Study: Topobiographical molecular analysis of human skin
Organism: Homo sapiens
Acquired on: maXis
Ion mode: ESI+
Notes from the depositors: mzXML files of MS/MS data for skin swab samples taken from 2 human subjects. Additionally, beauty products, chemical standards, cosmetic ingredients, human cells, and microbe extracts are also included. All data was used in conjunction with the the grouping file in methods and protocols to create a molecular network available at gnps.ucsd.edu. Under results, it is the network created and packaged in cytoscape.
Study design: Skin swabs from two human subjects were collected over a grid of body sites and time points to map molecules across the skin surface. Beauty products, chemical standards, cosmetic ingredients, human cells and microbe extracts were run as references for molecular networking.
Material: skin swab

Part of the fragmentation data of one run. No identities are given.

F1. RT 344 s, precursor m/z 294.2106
m/z | abundance
109.106 | 0.775
111.052 | 0.600
112.037 | 0.550
113.094 | 0.500
125.093 | 0.500
133.057 | 0.625
135.118 | 0.600
154.966 | 0.500
157.064 | 0.650
175.146 | 0.500
186.144 | 0.575
201.041 | 0.700
212.058 | 0.575
240.098 | 0.525
257.249 | 0.550
259.095 | 0.575
277.215 | 1.000
278.182 | 0.575
279.233 | 0.900
280.235 | 0.525
292.198 | 0.800
292.230 | 0.725

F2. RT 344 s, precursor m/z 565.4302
m/z | abundance
107.050 | 0.043
141.104 | 0.046
189.121 | 0.048
191.127 | 0.039
193.147 | 0.048
212.971 | 0.046
213.113 | 0.043
261.106 | 0.057
272.216 | 0.108
285.189 | 0.043
291.191 | 0.090
293.175 | 0.046
293.205 | 0.041
294.204 | 1.000
295.207 | 0.236
296.209 | 0.059
329.187 | 0.043
335.235 | 0.043
355.189 | 0.043
482.225 | 0.048
547.243 | 0.046
563.334 | 0.069

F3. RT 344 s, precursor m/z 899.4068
m/z | abundance
119.086 | 0.551
133.107 | 0.406
145.100 | 0.942
159.117 | 0.580
166.079 | 0.565
183.115 | 0.753
185.133 | 0.652
193.100 | 0.580
245.074 | 0.536
249.163 | 0.464
277.196 | 0.826
314.165 | 0.391
318.273 | 0.377
337.215 | 1.000
479.241 | 0.681
599.286 | 0.493
780.389 | 0.522
818.383 | 0.449
819.402 | 0.565
895.457 | 0.435
896.585 | 0.420
897.516 | 0.768

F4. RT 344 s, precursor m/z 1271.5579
m/z | abundance
119.085 | 0.539
143.083 | 0.435
187.114 | 0.278
233.127 | 0.304
234.140 | 0.296
312.191 | 0.322
351.208 | 0.339
529.297 | 0.278
649.337 | 0.287
851.382 | 0.417
971.432 | 0.539
1031.436 | 0.565
1032.458 | 0.304
1091.465 | 0.556
1092.463 | 0.617
1093.473 | 0.339
1151.483 | 1.000
1152.488 | 0.870
1211.510 | 0.957
1212.518 | 0.661
1266.565 | 0.304
1268.572 | 0.331

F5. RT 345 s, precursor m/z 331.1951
m/z | abundance
105.033 | 0.255
106.039 | 0.049
109.100 | 0.058
142.131 | 0.067
145.039 | 0.051
149.060 | 1.000
150.062 | 0.104
163.080 | 0.053
185.085 | 0.044
189.121 | 0.046
193.123 | 0.051
203.178 | 0.053
224.155 | 0.046
237.241 | 0.053
239.234 | 0.090
259.210 | 0.051
269.095 | 0.044
294.208 | 0.074
302.173 | 0.046
308.209 | 0.044
313.272 | 0.044
315.121 | 0.049

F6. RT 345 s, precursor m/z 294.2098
m/z | abundance
109.100 | 0.511
121.110 | 0.466
123.118 | 0.444
125.098 | 1.000
147.084 | 0.511
155.107 | 0.578
168.109 | 0.556
170.149 | 0.489
180.080 | 0.533
190.880 | 0.466
195.134 | 0.511
211.130 | 0.489
211.992 | 0.489
217.167 | 0.533
220.219 | 0.511
242.142 | 0.489
257.182 | 0.600
268.235 | 0.711
275.195 | 0.466
277.220 | 0.666
279.233 | 0.733
292.209 | 0.466

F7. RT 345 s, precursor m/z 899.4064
m/z | abundance
92.059 | 0.373
157.104 | 0.418
179.092 | 0.373
183.112 | 0.522
233.131 | 0.403
235.138 | 0.567
252.115 | 0.373
277.196 | 0.672
296.301 | 0.731
337.216 | 1.000
347.165 | 0.448
419.217 | 0.433
479.240 | 0.657
581.287 | 0.388
600.296 | 0.448
686.311 | 0.403
697.366 | 0.418
819.385 | 0.657
852.806 | 0.388
896.451 | 0.672
897.391 | 0.463
897.442 | 0.731

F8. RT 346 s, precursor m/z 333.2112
m/z | abundance
105.033 | 0.268
105.070 | 0.040
111.115 | 0.038
149.010 | 0.035
149.060 | 1.000
150.066 | 0.071
151.002 | 0.035
151.066 | 0.041
151.097 | 0.036
162.125 | 0.033
174.108 | 0.035
196.107 | 0.038
205.124 | 0.035
219.214 | 0.052
255.139 | 0.038
273.138 | 0.033
293.201 | 0.029
307.090 | 0.041
311.689 | 0.047
313.686 | 0.033
322.165 | 0.036
331.193 | 0.102

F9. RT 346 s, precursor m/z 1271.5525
m/z | abundance
135.071 | 0.262
177.128 | 0.299
247.149 | 0.383
283.148 | 0.393
595.369 | 0.262
611.300 | 0.299
791.362 | 0.421
911.404 | 0.365
971.435 | 0.411
1031.441 | 0.495
1032.468 | 0.374
1091.464 | 0.524
1092.470 | 0.813
1093.482 | 0.262
1094.483 | 0.262
1151.489 | 1.000
1152.482 | 0.898
1153.497 | 0.355
1211.502 | 0.542
1212.497 | 0.383
1267.563 | 0.421
1268.578 | 0.327

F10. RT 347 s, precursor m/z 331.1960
m/z | abundance
105.034 | 0.335
106.038 | 0.047
113.060 | 0.054
127.148 | 0.047
139.115 | 0.067
149.060 | 1.000
150.063 | 0.088
163.147 | 0.049
165.132 | 0.056
169.159 | 0.047
179.139 | 0.054
182.981 | 0.054
219.211 | 0.054
250.187 | 0.049
263.079 | 0.047
280.272 | 0.052
281.098 | 0.058
289.150 | 0.117
290.153 | 0.045
291.120 | 0.049
319.057 | 0.049
321.042 | 0.052

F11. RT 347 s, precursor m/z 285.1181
m/z | abundance
105.033 | 0.708
106.034 | 0.041
107.084 | 0.037
115.039 | 0.039
121.103 | 0.044
141.127 | 0.044
163.076 | 1.000
164.078 | 0.152
179.107 | 0.041
207.102 | 0.034
233.186 | 0.043
235.209 | 0.049
236.213 | 0.046
237.183 | 0.036
246.155 | 0.037
251.200 | 0.083
261.080 | 0.043
261.234 | 0.044
268.301 | 0.036
269.196 | 0.044
271.226 | 0.037
283.152 | 0.041

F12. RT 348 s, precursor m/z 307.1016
m/z | abundance
105.034 | 0.266
109.028 | 0.076
125.098 | 0.043
145.104 | 0.056
153.091 | 0.164
154.096 | 0.045
163.075 | 1.000
164.079 | 0.103
165.094 | 0.164
171.102 | 0.137
179.107 | 0.043
185.077 | 0.045
191.180 | 0.045
193.123 | 0.049
209.164 | 0.047
224.134 | 0.043
227.180 | 0.054
245.189 | 0.083
263.202 | 0.128
291.195 | 0.532
292.196 | 0.076
305.100 | 0.045

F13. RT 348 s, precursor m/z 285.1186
m/z | abundance
88.061 | 0.062
105.034 | 0.600
106.041 | 0.059
109.100 | 0.056
147.116 | 0.067
154.946 | 0.054
163.076 | 1.000
164.079 | 0.320
177.157 | 0.051
181.119 | 0.054
217.194 | 0.070
230.226 | 0.056
232.218 | 0.051
235.204 | 0.035
239.196 | 0.051
251.199 | 0.196
252.203 | 0.051
266.132 | 0.065
267.045 | 0.043
271.229 | 0.040
283.155 | 0.054
283.225 | 0.073

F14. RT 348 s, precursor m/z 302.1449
m/z | abundance
105.034 | 0.442
106.033 | 0.039
106.075 | 0.043
149.097 | 0.041
153.126 | 0.054
160.992 | 0.031
163.076 | 1.000
164.080 | 0.177
165.086 | 0.039
174.129 | 0.043
214.110 | 0.035
221.152 | 0.039
239.085 | 0.037
249.172 | 0.043
257.226 | 0.035
261.102 | 0.043
261.138 | 0.041
283.038 | 0.039

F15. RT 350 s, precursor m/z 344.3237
m/z | abundance
105.033 | 0.408
106.051 | 0.057
106.087 | 0.115
107.091 | 0.073
135.016 | 0.066
141.092 | 0.057
144.083 | 0.060
145.099 | 0.057
147.113 | 0.069
157.099 | 0.069
162.098 | 0.069
163.075 | 1.000
164.078 | 0.082
209.112 | 0.063
239.181 | 0.057
266.278 | 0.076
283.261 | 0.535
284.270 | 0.063
285.277 | 0.060
297.299 | 0.045
298.290 | 0.082
342.351 | 0.066

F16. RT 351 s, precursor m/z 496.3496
m/z | abundance
104.107 | 1.000
125.000 | 0.429
155.010 | 0.095
155.100 | 0.082
169.108 | 0.102
184.073 | 0.803
188.118 | 0.085
199.053 | 0.088
227.060 | 0.078
247.173 | 0.078
258.104 | 0.082
260.045 | 0.143
278.152 | 0.085
283.135 | 0.092
308.031 | 0.082
313.274 | 0.388
326.282 | 0.082
393.243 | 0.133
463.325 | 0.109
478.326 | 0.276
479.328 | 0.190
493.314 | 0.102

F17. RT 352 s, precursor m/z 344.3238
m/z | abundance
105.033 | 0.362
106.039 | 0.140
119.083 | 0.097
135.078 | 0.106
136.041 | 0.106
141.094 | 0.111
155.097 | 0.111
163.073 | 1.000
164.075 | 0.198
169.118 | 0.116
193.121 | 0.126
240.227 | 0.106
245.149 | 0.126
268.186 | 0.111
283.264 | 0.275
284.267 | 0.135
297.113 | 0.116
305.163 | 0.126
307.267 | 0.101
325.077 | 0.106
340.241 | 0.116
342.348 | 0.097

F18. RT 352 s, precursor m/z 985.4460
m/z | abundance
105.069 | 0.333
117.069 | 0.301
155.084 | 0.280
181.111 | 0.505
183.114 | 0.323
193.101 | 0.581
197.125 | 0.387
207.117 | 0.312
221.136 | 0.323
303.210 | 1.000
363.232 | 0.753
364.227 | 0.527
423.249 | 0.290
460.061 | 0.355
506.264 | 0.301
565.269 | 0.699
625.294 | 0.409
685.335 | 0.301
686.328 | 0.301
805.359 | 0.323
865.422 | 0.333
981.477 | 0.323

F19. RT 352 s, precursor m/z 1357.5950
m/z | abundance
181.102 | 0.289
345.203 | 0.313
347.204 | 0.301
371.254 | 0.325
377.239 | 0.325
877.390 | 0.349
997.423 | 0.542
1057.453 | 0.590
1058.466 | 0.626
1117.484 | 0.313
1177.501 | 1.000
1178.514 | 0.614
1237.525 | 0.915
1238.529 | 0.952
1297.548 | 0.807
1298.527 | 0.892
1299.452 | 0.410
1299.528 | 0.578
1300.560 | 0.362
1353.617 | 0.458
1354.630 | 0.373
1355.610 | 0.397

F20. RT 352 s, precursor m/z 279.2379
m/z | abundance
95.085 | 0.381
109.102 | 0.612
119.087 | 0.366
123.117 | 0.828
133.099 | 0.231
137.132 | 1.000
149.131 | 0.470
151.149 | 0.575
163.114 | 0.239
167.105 | 0.299
168.854 | 0.231
173.130 | 0.522
181.125 | 0.269
187.155 | 0.231
193.159 | 0.269
195.137 | 0.306
205.164 | 0.366
209.155 | 0.575
210.158 | 0.246
223.170 | 0.478
243.212 | 0.478
261.219 | 0.575

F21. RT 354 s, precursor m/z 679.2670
m/z | abundance
151.109 | 0.030
165.091 | 0.032
197.009 | 0.021
263.166 | 0.028
317.180 | 0.031
335.186 | 0.048
336.200 | 0.022
337.105 | 1.000
337.202 | 0.081
338.107 | 0.170
339.111 | 0.036
353.200 | 0.028
365.136 | 0.897
366.137 | 0.201
367.146 | 0.051
405.255 | 0.032
469.720 | 0.021
523.314 | 0.021
659.452 | 0.021
677.332 | 0.065
677.390 | 0.022

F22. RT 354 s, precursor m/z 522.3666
m/z | abundance
105.034 | 0.141
110.070 | 0.089
119.083 | 0.089
125.000 | 0.100
130.074 | 0.093
149.092 | 0.107
184.073 | 1.000
201.111 | 0.104
229.141 | 0.089
277.211 | 0.133
293.104 | 0.104
300.271 | 0.093
339.291 | 0.274
340.297 | 0.170
348.107 | 0.174
348.684 | 0.130
362.132 | 0.333
363.137 | 0.093
375.141 | 0.093
442.492 | 0.107
507.499 | 0.096
520.330 | 0.137

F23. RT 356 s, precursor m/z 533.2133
m/z | abundance
105.034 | 0.176
163.076 | 0.105
197.011 | 0.026
263.238 | 0.040
319.043 | 0.026
355.284 | 0.024
355.676 | 0.021
359.077 | 0.029
360.084 | 0.021
362.127 | 1.000
363.129 | 0.132
363.689 | 0.021
364.121 | 0.047
365.141 | 0.028
370.085 | 0.030
371.239 | 0.032
399.110 | 0.043
503.138 | 0.251
504.138 | 0.084
521.151 | 0.046
522.154 | 0.023
531.364 | 0.066

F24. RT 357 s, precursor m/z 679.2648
m/z | abundance
149.064 | 0.020
163.074 | 0.020
191.127 | 0.020
200.114 | 0.031
337.105 | 1.000
338.107 | 0.160
339.107 | 0.036
365.136 | 0.492
366.140 | 0.132
367.144 | 0.025
677.352 | 0.020

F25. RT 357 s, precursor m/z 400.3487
m/z | abundance
105.037 | 0.750
105.068 | 0.719
108.973 | 0.594
143.071 | 0.594
195.037 | 0.594
227.126 | 0.625
231.062 | 0.594
283.261 | 0.594
296.296 | 0.969
297.297 | 1.000
305.267 | 0.719
308.262 | 0.688
310.308 | 0.750
311.194 | 0.656
341.266 | 0.625
361.215 | 0.781
367.250 | 0.656
375.253 | 0.594
379.707 | 0.594
381.192 | 0.625
397.301 | 0.688
398.344 | 0.688

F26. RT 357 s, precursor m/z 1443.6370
m/z | abundance
143.075 | 0.305
169.103 | 0.281
207.119 | 0.293
348.205 | 0.293
367.204 | 0.586
375.245 | 0.317
409.259 | 0.342
702.392 | 0.342
1083.470 | 0.378
1143.486 | 0.281
1204.525 | 0.390
1263.540 | 0.476
1264.534 | 0.342
1265.539 | 0.329
1323.555 | 0.708
1324.539 | 1.000
1326.581 | 0.293
1383.590 | 0.964
1384.582 | 0.427
1385.590 | 0.329
1386.601 | 0.305
1439.646 | 0.329

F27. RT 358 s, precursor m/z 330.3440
m/z | abundance
95.088 | 0.046
105.033 | 0.284
121.105 | 0.053
127.148 | 0.066
141.130 | 0.050
145.099 | 0.046
149.060 | 1.000
217.117 | 0.055
248.206 | 0.050
255.094 | 0.053
255.205 | 0.092
261.234 | 0.060
268.296 | 0.060
277.069 | 0.053
282.310 | 0.080
295.226 | 0.050
307.264 | 0.055
311.313 | 0.066
312.324 | 0.728
313.183 | 0.073
313.333 | 0.176
315.127 | 0.050

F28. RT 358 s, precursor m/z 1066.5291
m/z | abundance
121.112 | 0.551
123.080 | 0.551
131.082 | 0.878
141.071 | 1.000
155.087 | 0.898
167.089 | 0.530
169.102 | 0.898
185.122 | 0.714
197.134 | 0.633
205.107 | 0.673
216.075 | 0.612
234.134 | 0.714
329.233 | 0.653
330.227 | 0.714
389.246 | 0.959
509.274 | 0.755
531.272 | 0.776
591.289 | 0.612
888.894 | 0.551
891.415 | 0.776
989.465 | 0.714
990.457 | 0.551

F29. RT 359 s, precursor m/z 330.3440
m/z | abundance
95.085 | 0.064
105.032 | 0.199
114.065 | 0.038
123.119 | 0.042
125.098 | 0.038
137.133 | 0.040
149.060 | 0.902
150.062 | 0.130
151.146 | 0.060
167.079 | 0.040
172.024 | 0.048
233.224 | 0.056
235.005 | 0.045
253.212 | 0.057
268.296 | 0.044
282.312 | 0.060
294.315 | 0.110
297.247 | 0.047
312.326 | 1.000
313.181 | 0.066
313.329 | 0.230
314.328 | 0.042

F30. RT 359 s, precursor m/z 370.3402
m/z | abundance
110.975 | 0.234
114.096 | 0.225
121.101 | 0.207
179.038 | 0.207
183.136 | 0.360
186.022 | 0.189
228.164 | 0.234
251.233 | 0.288
252.238 | 0.189
261.221 | 0.189
264.199 | 0.189
269.274 | 0.198
297.271 | 0.252
309.280 | 1.000
311.294 | 0.324
342.184 | 0.198
349.226 | 0.189
353.268 | 0.504
359.209 | 0.198
368.286 | 0.243
368.375 | 0.207
368.417 | 0.252

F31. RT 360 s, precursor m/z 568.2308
m/z | abundance
105.034 | 0.225
106.035 | 0.021
149.060 | 1.000
150.063 | 0.118
193.085 | 0.383
194.091 | 0.045
261.108 | 0.030
341.102 | 0.504
342.107 | 0.103
385.123 | 0.027
399.238 | 0.021
566.331 | 0.021

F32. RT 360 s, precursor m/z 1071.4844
m/z | abundance
123.076 | 0.366
149.058 | 0.352
167.087 | 0.366
169.099 | 0.451
179.091 | 0.352
190.131 | 0.437
193.098 | 0.718
215.145 | 0.521
232.127 | 0.380
251.184 | 0.366
329.221 | 1.000
389.251 | 0.394
513.208 | 0.366
651.329 | 0.451
711.336 | 0.465
771.372 | 0.409
772.361 | 0.437
831.375 | 0.578
951.431 | 0.451
1067.521 | 0.535
1068.519 | 0.507
1069.490 | 0.451

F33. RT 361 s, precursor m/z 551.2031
m/z | abundance
105.034 | 0.312
106.037 | 0.039
135.088 | 0.021
145.092 | 0.022
149.060 | 1.000
150.063 | 0.118
151.066 | 0.034
193.086 | 0.441
194.090 | 0.062
341.099 | 0.050
341.177 | 0.021
342.113 | 0.028
385.128 | 0.045
535.369 | 0.035
549.335 | 0.023

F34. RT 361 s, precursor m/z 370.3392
m/z | abundance
106.085 | 0.489
109.102 | 0.809
119.090 | 0.511
121.103 | 0.511
135.115 | 0.532
137.133 | 0.809
163.071 | 0.511
189.107 | 0.532
199.011 | 0.532
253.117 | 0.553
253.256 | 0.489
259.247 | 0.532
261.167 | 0.553
310.320 | 1.000
311.320 | 0.574
319.298 | 0.958
336.335 | 0.681
345.217 | 0.574
353.265 | 0.723
354.290 | 0.511
354.336 | 0.659
355.336 | 0.851

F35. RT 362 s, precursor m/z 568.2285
m/z | abundance
105.034 | 0.663
106.039 | 0.233
149.060 | 1.000
150.064 | 0.417
151.069 | 0.133
175.017 | 0.108
193.085 | 0.721
194.092 | 0.171
203.107 | 0.096
223.132 | 0.096
227.170 | 0.100
245.065 | 0.096
248.792 | 0.100
272.251 | 0.100
275.090 | 0.104
341.103 | 0.900
342.104 | 0.250
343.100 | 0.146
381.235 | 0.112
385.126 | 0.192
538.446 | 0.104
558.999 | 0.100

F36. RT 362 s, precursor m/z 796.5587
m/z | abundance
121.070 | 0.356
149.099 | 0.698
155.072 | 0.397
227.125 | 0.370
232.934 | 0.370
233.191 | 1.000
239.095 | 0.383
254.203 | 0.356
259.209 | 0.342
263.037 | 0.329
277.214 | 0.424
332.202 | 0.411
333.258 | 0.424
429.201 | 0.356
467.757 | 0.342
478.255 | 0.356
576.245 | 0.342
683.282 | 0.370
701.978 | 0.342
737.403 | 0.507
779.518 | 0.972
780.501 | 0.562

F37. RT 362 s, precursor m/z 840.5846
m/z | abundance
86.118 | 0.928
103.054 | 0.857
115.075 | 0.928
117.067 | 0.821
119.083 | 0.750
154.094 | 0.750
163.074 | 0.857
165.092 | 0.750
177.112 | 0.821
195.117 | 0.857
208.974 | 1.000
233.186 | 1.000
234.195 | 0.785
247.030 | 0.928
280.232 | 0.785
365.173 | 0.893
506.099 | 0.785
634.190 | 0.785
663.466 | 0.821
715.395 | 0.857
823.531 | 0.964
830.426 | 0.821

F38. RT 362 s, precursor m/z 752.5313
m/z | abundance
121.065 | 0.352
143.066 | 0.352
147.078 | 0.338
163.077 | 0.324
165.096 | 0.409
172.123 | 0.338
195.123 | 0.352
199.128 | 0.338
211.133 | 0.324
220.818 | 0.352
233.189 | 0.578
271.157 | 0.366
277.213 | 0.507
304.115 | 0.352
365.130 | 0.803
443.076 | 0.366
454.222 | 0.352
583.350 | 0.338
623.367 | 0.451
672.675 | 0.338
735.477 | 1.000
736.484 | 0.705

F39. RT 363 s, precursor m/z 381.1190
m/z | abundance
105.032 | 1.000
106.038 | 0.109
135.928 | 0.084
143.957 | 0.084
163.077 | 0.589
164.081 | 0.087
173.118 | 0.095
206.004 | 0.102
217.184 | 0.087
233.994 | 0.087
252.009 | 0.189
252.061 | 0.098
270.023 | 0.098
293.039 | 0.113
297.997 | 0.098
310.049 | 0.149
311.053 | 0.135
316.004 | 0.146
317.003 | 0.109
328.062 | 0.113
334.011 | 0.120
379.246 | 0.127

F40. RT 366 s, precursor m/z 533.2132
m/z | abundance
105.034 | 0.122
163.075 | 0.083
362.128 | 1.000
363.130 | 0.130
364.125 | 0.026
381.101 | 0.050
399.112 | 0.082
400.118 | 0.029
503.139 | 0.123
504.141 | 0.035
521.151 | 0.033

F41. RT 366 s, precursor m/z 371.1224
m/z | abundance
105.034 | 0.670
106.039 | 0.184
151.959 | 0.045
163.075 | 1.000
164.078 | 0.141
164.992 | 0.047
177.093 | 0.083
189.003 | 0.052
190.035 | 0.054
209.020 | 0.064
212.986 | 0.047
235.005 | 0.110
261.220 | 0.047
295.039 | 0.060
297.047 | 0.074
309.095 | 0.079
353.272 | 0.085
354.339 | 0.054
355.305 | 0.047
356.284 | 0.076
368.144 | 0.116
369.113 | 0.078

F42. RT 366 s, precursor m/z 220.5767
m/z | abundance
105.034 | 0.862
106.037 | 0.120
117.003 | 0.069
132.972 | 0.076
150.979 | 0.082
160.989 | 0.223
163.076 | 0.371
165.078 | 0.076
179.000 | 0.340
191.054 | 0.144
197.010 | 0.302
200.057 | 0.069
200.199 | 0.096
202.023 | 0.072
202.043 | 0.076
209.064 | 1.000
210.070 | 0.079
211.064 | 0.079
215.019 | 0.172
216.017 | 0.065
218.071 | 0.244

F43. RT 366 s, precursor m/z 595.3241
m/z | abundance
101.059 | 0.168
105.033 | 0.275
124.046 | 0.092
129.054 | 0.168
138.043 | 0.099
163.074 | 0.099
177.090 | 1.000
178.092 | 0.187
183.102 | 0.092
246.000 | 0.095
246.081 | 0.099
246.992 | 0.095
273.170 | 0.240
343.167 | 0.130
362.127 | 0.160
377.195 | 0.580
378.198 | 0.122
401.216 | 0.443
424.195 | 0.103
427.225 | 0.095
473.273 | 0.160
577.299 | 0.141

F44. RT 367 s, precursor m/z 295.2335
m/z | abundance
109.066 | 0.078
123.118 | 0.090
133.100 | 0.237
149.133 | 0.076
151.111 | 0.500
152.114 | 0.105
153.089 | 0.121
165.128 | 0.085
171.121 | 0.080
175.112 | 0.078
175.147 | 0.096
179.141 | 0.135
193.122 | 0.066
215.024 | 0.076
231.208 | 0.139
241.195 | 0.125
249.217 | 0.195
250.220 | 0.088
257.252 | 0.081
259.206 | 0.132
277.216 | 1.000
278.219 | 0.290

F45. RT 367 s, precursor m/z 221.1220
m/z | abundance
105.034 | 1.000
106.037 | 0.050
118.005 | 0.071
120.996 | 0.062
147.978 | 0.068
160.989 | 0.083
161.994 | 0.062
163.075 | 0.342
164.078 | 0.056
178.998 | 0.145
197.012 | 0.174
199.022 | 0.056
209.023 | 0.065
209.068 | 0.074
213.018 | 0.059
215.022 | 0.212
219.020 | 0.062
219.073 | 0.056

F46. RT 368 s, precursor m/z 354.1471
m/z | abundance
105.033 | 1.000
106.044 | 0.125
149.097 | 0.125
163.075 | 0.305
261.093 | 0.095
285.062 | 0.160
293.120 | 0.300
294.184 | 0.100
304.077 | 0.095
304.267 | 0.125
343.104 | 0.075
351.273 | 0.100

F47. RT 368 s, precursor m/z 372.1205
m/z | abundance
104.896 | 0.032
105.033 | 1.000
106.037 | 0.106
136.971 | 0.034
163.076 | 0.792
164.078 | 0.168
204.029 | 0.036
234.997 | 0.047
247.027 | 0.035
253.010 | 0.044
257.013 | 0.035
275.034 | 0.035
293.036 | 0.089
297.991 | 0.052
309.093 | 0.071
310.101 | 0.061
313.084 | 0.053
341.041 | 0.053
343.033 | 0.056
352.320 | 0.045
370.112 | 0.969
370.290 | 0.047

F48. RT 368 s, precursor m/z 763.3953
m/z | abundance
105.034 | 0.087
146.981 | 0.046
156.104 | 0.049
163.075 | 0.061
179.001 | 0.048
197.005 | 0.046
255.082 | 0.048
291.017 | 0.051
342.151 | 0.051
362.136 | 0.048
365.136 | 0.122
366.141 | 0.061
377.121 | 0.049
418.290 | 0.072
421.233 | 1.000
422.234 | 0.289
423.241 | 0.061
435.089 | 0.087
437.083 | 0.154
574.181 | 0.048
593.347 | 0.049
759.210 | 0.053

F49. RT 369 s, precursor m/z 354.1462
m/z | abundance
105.033 | 1.000
105.055 | 0.137
119.085 | 0.151
121.103 | 0.158
149.068 | 0.137
163.075 | 0.288
199.055 | 0.144
226.210 | 0.158
235.173 | 0.180
243.086 | 0.144
263.169 | 0.173
293.120 | 0.194
294.129 | 0.165
303.086 | 0.187
310.066 | 0.144
334.308 | 0.165
335.181 | 0.173
339.208 | 0.137
352.283 | 0.158

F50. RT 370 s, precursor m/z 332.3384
m/z | abundance
105.034 | 0.390
106.034 | 0.164
106.050 | 0.195
109.067 | 0.172
149.059 | 1.000
150.065 | 0.203
151.065 | 0.148
157.084 | 0.180
193.891 | 0.156
209.120 | 0.180
217.079 | 0.148
219.965 | 0.148
234.999 | 0.172
240.267 | 0.234
241.174 | 0.156
253.009 | 0.148
279.168 | 0.250
281.058 | 0.195
297.192 | 0.187
312.247 | 0.156
312.331 | 0.172
315.173 | 0.211

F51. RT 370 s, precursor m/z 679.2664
m/z | abundance
319.195 | 0.030
337.105 | 0.460
337.203 | 0.044
338.107 | 0.095
339.104 | 0.026
365.136 | 1.000
366.139 | 0.198
367.141 | 0.034

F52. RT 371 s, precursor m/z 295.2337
m/z | abundance
105.070 | 0.065
107.087 | 0.076
121.101 | 0.092
125.097 | 0.108
133.101 | 0.068
137.131 | 0.061
149.132 | 0.093
151.112 | 0.241
153.089 | 0.067
159.120 | 0.071
161.133 | 0.095
163.147 | 0.077
177.128 | 0.065
207.137 | 0.060
221.150 | 0.087
231.211 | 0.159
241.196 | 0.132
249.220 | 0.210
259.208 | 0.132
277.217 | 1.000
278.220 | 0.208
279.220 | 0.078

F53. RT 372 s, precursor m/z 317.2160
m/z | abundance
91.057 | 0.152
105.033 | 0.133
119.083 | 0.255
121.102 | 0.127
123.117 | 0.133
125.136 | 0.139
139.150 | 0.139
149.060 | 1.000
151.069 | 0.164
154.074 | 0.152
161.136 | 0.285
165.163 | 0.133
175.144 | 0.127
179.145 | 0.206
193.156 | 0.164
213.041 | 0.127
225.184 | 0.133
251.002 | 0.127
263.238 | 0.267
264.238 | 0.139
296.692 | 0.152
306.693 | 0.145

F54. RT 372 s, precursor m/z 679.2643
m/z | abundance
142.081 | 0.020
163.080 | 0.025
175.072 | 0.020
219.096 | 0.025
310.174 | 0.024
319.194 | 0.048
337.104 | 0.450
337.209 | 0.048
338.108 | 0.138
352.212 | 0.026
365.135 | 1.000
365.200 | 0.025
366.137 | 0.230
367.142 | 0.034
368.145 | 0.023
397.234 | 0.022
425.211 | 0.025
429.296 | 0.020

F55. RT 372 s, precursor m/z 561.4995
m/z | abundance
135.120 | 1.000
149.061 | 0.489
159.124 | 0.532
221.154 | 0.574
236.217 | 0.489
250.268 | 0.617
265.105 | 0.468
290.141 | 0.596
361.138 | 0.489
365.139 | 0.596
373.199 | 0.574
385.353 | 0.468
438.157 | 0.511
440.220 | 0.468
473.835 | 0.489
480.493 | 0.511
488.757 | 0.596
498.497 | 0.553
523.366 | 0.574
525.360 | 0.511
543.464 | 0.766
559.329 | 0.532

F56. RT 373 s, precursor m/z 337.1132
m/z | abundance
91.052 | 0.093
98.989 | 0.093
110.973 | 0.101
113.975 | 0.093
135.118 | 0.097
150.055 | 0.097
150.982 | 0.093
159.117 | 0.088
167.007 | 0.093
193.161 | 0.101
209.064 | 0.115
231.168 | 0.101
272.918 | 0.106
275.202 | 0.110
275.262 | 0.097
297.072 | 0.097
313.201 | 0.101
319.191 | 0.189
319.257 | 0.097
320.216 | 0.097
333.901 | 0.115
335.124 | 1.000

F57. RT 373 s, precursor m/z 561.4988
m/z | abundance
93.071 | 0.610
147.077 | 0.658
149.055 | 0.951
149.134 | 0.634
150.097 | 0.658
151.134 | 0.585
166.096 | 0.683
247.089 | 0.610
281.935 | 0.634
290.214 | 0.658
309.206 | 0.585
313.284 | 0.707
319.192 | 1.000
334.170 | 0.658
340.245 | 0.585
361.243 | 0.585
383.244 | 0.683
383.735 | 0.634
435.346 | 0.707
449.370 | 0.585
559.192 | 0.732
559.333 | 0.805

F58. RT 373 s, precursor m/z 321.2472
m/z | abundance
109.102 | 0.347
127.112 | 0.319
137.089 | 0.278
139.115 | 0.292
160.008 | 0.347
165.129 | 0.264
169.128 | 0.278
193.159 | 0.319
201.168 | 0.305
207.173 | 0.292
238.926 | 0.361
245.234 | 0.292
246.232 | 0.292
260.015 | 0.264
263.239 | 0.778
279.224 | 0.264
281.248 | 0.486
296.689 | 0.305
300.678 | 0.292
303.228 | 1.000
319.176 | 0.305
319.226 | 0.514

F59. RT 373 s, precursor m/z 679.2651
m/z | abundance
96.905 | 0.021
124.088 | 0.020
296.675 | 0.021
337.105 | 0.340
337.203 | 0.032
338.106 | 0.051
365.136 | 1.000
366.140 | 0.236
367.142 | 0.051
381.134 | 0.023
599.473 | 0.026

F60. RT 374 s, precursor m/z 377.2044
m/z | abundance
105.028 | 0.067
125.096 | 0.067
133.080 | 0.067
135.115 | 0.070
163.076 | 0.137
178.092 | 0.073
181.026 | 0.070
207.895 | 0.067
213.171 | 0.073
242.752 | 0.070
264.086 | 0.080
282.272 | 0.107
297.241 | 1.000
297.292 | 0.080
298.238 | 0.280
315.195 | 0.087
329.728 | 0.073
330.201 | 0.067
348.692 | 0.093
358.189 | 0.067
365.697 | 0.073
374.352 | 0.067

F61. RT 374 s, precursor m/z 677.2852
m/z | abundance
105.032 | 0.049
145.099 | 0.028
194.191 | 0.030
234.965 | 0.036
261.176 | 0.036
331.239 | 0.031
337.105 | 0.270
337.156 | 0.028
338.109 | 0.085
364.823 | 0.031
365.136 | 1.000
366.136 | 0.165
367.189 | 0.028
399.185 | 0.042
404.199 | 0.030
476.292 | 0.032
535.337 | 0.030
555.910 | 0.030
602.337 | 0.031
609.393 | 0.031
674.505 | 0.038
675.412 | 0.040

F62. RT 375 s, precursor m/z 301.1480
m/z | abundance
105.041 | 0.266
119.087 | 0.223
120.094 | 0.245
149.141 | 0.255
158.105 | 0.245
159.134 | 0.234
161.134 | 0.223
178.172 | 0.234
182.202 | 0.223
187.116 | 0.234
207.036 | 0.223
214.197 | 0.276
217.053 | 0.266
245.080 | 1.000
245.227 | 0.276
246.081 | 0.223
261.044 | 0.266
265.218 | 0.223
278.205 | 0.255
279.055 | 0.223
279.151 | 0.255
288.047 | 0.245

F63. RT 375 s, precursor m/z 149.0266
m/z | abundance
105.034 | 0.129
105.072 | 0.061
121.027 | 0.206
122.028 | 0.049
123.034 | 0.046
130.009 | 0.049
130.967 | 0.046
149.023 | 1.000
